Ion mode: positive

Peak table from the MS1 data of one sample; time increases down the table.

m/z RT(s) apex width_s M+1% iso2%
468.445 1028 2.1e1 5 - -
107.963 1028 1.7e1 10 - -
1110.774 1028 1.1e1 4 - -
600.533 1029 6.8e1 11 - -
699.623 1029 3.9e1 6 - -
492.442 1029 2.8e1 6 - -
472.473 1029 2.1e1 3 - -
634.869 1029 6.2e1 11 - -
698.646 1029 5.9e1 8 - -
732.701 1029 4.9e1 8 - -
523.479 1029 4.4e1 7 - -
773.786 1029 2.6e1 6 - -
665.646 1030 6.7e1 4 - -
546.480 1030 6.0e1 16 - -
651.644 1030 5.5e1 4 - -
549.507 1030 4.6e1 7 - -
523.491 1030 4.3e1 9 - -
544.466 1030 3.5e1 6 - -
701.655 1030 3.4e1 4 - -
530.827 1030 2.8e1 8 - -
786.753 1030 2.4e1 7 - -
520.480 1030 6.0e1 3 - -
677.662 1030 5.6e1 3 - -
146.978 1030 4.6e1 12 - -
667.674 1030 3.4e1 4 - -
495.462 1030 2.4e1 3 - -
481.434 1030 1.4e1 5 - -
547.487 1031 5.2e1 9 - -
583.586 1031 4.7e1 4 - -
533.482 1031 3.7e1 4 - -
556.448 1031 1.9e1 4 - -
466.424 1031 1.7e1 2 - -
663.638 1031 6.5e1 6 - -
730.715 1031 5.0e1 4 - -
525.496 1031 4.4e1 6 - -
559.478 1031 4.1e1 7 - -
839.788 1031 1.5e1 4 - -
586.523 1032 5.9e1 4 - -
684.614 1032 5.7e1 5 - -
506.454 1032 4.2e1 9 - -
